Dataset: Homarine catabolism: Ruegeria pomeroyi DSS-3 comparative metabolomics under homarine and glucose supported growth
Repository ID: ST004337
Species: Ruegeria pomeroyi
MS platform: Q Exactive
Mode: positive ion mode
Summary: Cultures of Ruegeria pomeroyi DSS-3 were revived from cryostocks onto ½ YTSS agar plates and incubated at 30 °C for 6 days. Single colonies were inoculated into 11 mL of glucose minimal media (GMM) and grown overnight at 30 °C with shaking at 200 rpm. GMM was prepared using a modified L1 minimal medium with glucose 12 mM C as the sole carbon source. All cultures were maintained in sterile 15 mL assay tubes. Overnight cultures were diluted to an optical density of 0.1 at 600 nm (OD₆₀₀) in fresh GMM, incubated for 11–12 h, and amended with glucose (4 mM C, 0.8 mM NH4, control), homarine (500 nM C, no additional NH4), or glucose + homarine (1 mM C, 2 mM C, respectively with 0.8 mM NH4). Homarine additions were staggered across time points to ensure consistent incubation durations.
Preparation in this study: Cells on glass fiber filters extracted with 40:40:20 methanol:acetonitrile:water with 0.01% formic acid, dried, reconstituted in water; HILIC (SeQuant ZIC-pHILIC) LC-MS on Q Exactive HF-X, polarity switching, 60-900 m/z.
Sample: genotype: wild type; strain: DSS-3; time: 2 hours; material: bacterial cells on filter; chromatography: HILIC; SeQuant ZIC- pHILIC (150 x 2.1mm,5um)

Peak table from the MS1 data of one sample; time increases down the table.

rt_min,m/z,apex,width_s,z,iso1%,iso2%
14.52,124.0871,1.1e5,4,-,-,-
14.52,126.0664,1.1e5,4,-,-,-
14.52,127.0868,9.8e4,5,-,-,-
14.52,100.0510,9.8e4,4,-,-,-
14.52,114.0666,9.4e4,4,-,-,-
14.52,146.0927,9.1e4,6,-,-,-
14.52,99.0921,9.0e4,4,-,-,-
14.52,122.0715,8.7e4,4,-,-,-
14.52,76.0764,8.2e4,4,-,-,-
14.52,125.0711,7.7e4,4,-,-,-
14.52,103.0507,7.3e4,4,-,-,-
14.52,102.0554,6.4e4,4,-,-,-
14.52,127.0504,6.2e4,6,-,-,-
14.52,113.1077,6.2e4,4,-,-,-
14.52,245.0955,6.1e4,4,-,-,-
14.52,113.0461,6.1e4,4,-,-,-
14.52,162.0087,6.0e4,5,-,-,-
14.52,129.0660,5.7e4,4,-,-,-
14.52,143.0815,5.6e4,5,-,-,-
14.52,130.0612,5.4e4,5,-,-,-
14.52,125.0824,5.4e4,94,-,-,-
14.52,210.0584,5.4e4,4,-,-,-
14.52,88.0511,5.2e4,4,-,-,-
14.52,109.0763,4.9e4,4,-,-,-
14.52,100.0398,4.9e4,5,-,-,-
14.52,136.0870,4.7e4,4,-,-,-
14.52,270.1481,4.7e4,12,-,-,-
14.52,130.9666,4.6e4,4,-,-,-
14.52,157.0973,4.6e4,5,-,-,-
14.52,367.0940,4.4e4,18,-,-,-
14.52,85.0402,4.4e4,5,-,-,-
14.52,119.0825,4.4e4,4,-,-,-
14.52,170.1176,3.7e4,582,-,-,-
14.52,96.0562,3.7e4,4,-,-,-
14.52,115.0505,3.6e4,4,-,-,-
14.52,108.0571,3.3e4,5,-,-,-
14.52,154.0444,3.3e4,8,-,-,-
14.52,181.0114,3.2e4,6,-,-,-
14.52,153.0771,3.1e4,5,-,-,-
14.52,103.9561,3.0e4,4,-,-,-
14.52,170.1289,2.6e4,5,-,-,-
14.52,139.0866,2.3e4,5,-,-,-
14.52,72.0451,2.2e4,8,-,-,-
14.52,134.0450,2.0e4,11,-,-,-
14.52,61.0679,1.8e4,13,-,-,-
14.52,128.1071,1.8e4,142,-,-,-
14.52,226.7753,1.8e4,51,-,-,-
14.52,167.1543,1.7e4,43,-,-,-
14.52,183.1016,1.7e4,67,-,-,-
14.52,166.0499,1.6e4,207,-,-,-
14.52,170.0271,1.6e4,27,-,-,-
14.54,242.9897,2.0e4,52,-,-,-
14.54,172.0969,1.8e4,36,-,-,-
14.54,417.8457,1.6e4,12,-,-,-
14.55,224.9791,1.2e5,63,1,15,-
14.55,183.9652,8.7e4,24,-,-,-
14.55,356.0758,7.4e4,11,-,-,-
14.55,284.8697,1.9e4,27,-,-,-
14.57,240.9571,6.1e4,78,-,-,-
14.57,303.9018,2.6e4,17,-,-,-
14.57,378.0576,1.8e4,9,-,-,-
14.57,570.9985,1.8e4,28,-,-,-
14.64,234.0771,5.4e4,212,-,-,-
14.64,239.9230,3.5e4,45,-,-,-
14.64,297.0567,2.4e4,16,-,-,-
14.65,266.0057,2.1e4,22,-,-,-
14.67,222.9111,3.1e4,98,-,-,-
14.67,204.9131,2.7e4,33,-,-,-
14.68,180.8944,5.1e4,49,-,-,-
14.70,281.9832,2.1e4,22,-,-,-
14.70,282.9697,1.9e4,20,-,-,-
14.70,379.8985,1.9e4,50,-,-,-
14.72,198.9436,2.0e4,36,-,-,-
14.74,164.9206,1.4e5,91,-,-,-
14.74,105.0744,3.8e4,99,-,-,-
14.74,298.9470,2.3e4,16,-,-,-
14.74,264.0715,1.9e4,10,-,-,-
14.77,223.9450,6.6e4,101,-,-,-
14.77,226.9763,2.1e4,47,-,-,-
14.77,149.0598,1.6e4,214,-,-,-
14.79,250.0510,1.7e4,79,-,-,-
14.80,97.0765,1.3e5,4,-,-,-
14.80,103.0870,9.7e4,4,-,-,-
14.80,73.0767,9.5e4,4,-,-,-
14.80,117.0662,8.7e4,4,-,-,-
14.80,111.0920,7.7e4,5,-,-,-
14.80,112.0872,6.6e4,4,-,-,-
14.80,117.1025,5.6e4,7,-,-,-
14.80,131.0817,4.7e4,6,-,-,-
14.80,115.0869,4.2e4,4,-,-,-
14.80,99.0922,3.7e4,6,-,-,-
14.80,89.0351,3.7e4,4,-,-,-
14.80,95.0497,3.5e4,71,-,-,-
14.80,130.9666,3.1e4,5,-,-,-
14.80,85.0402,2.3e4,5,-,-,-
14.80,139.0503,2.0e4,77,-,-,-
14.80,420.3318,1.9e4,137,-,-,-
14.80,108.0574,1.8e4,15,-,-,-
14.82,92.0712,2.0e4,39,-,-,-
14.85,82.0144,3.8e4,38,-,-,-
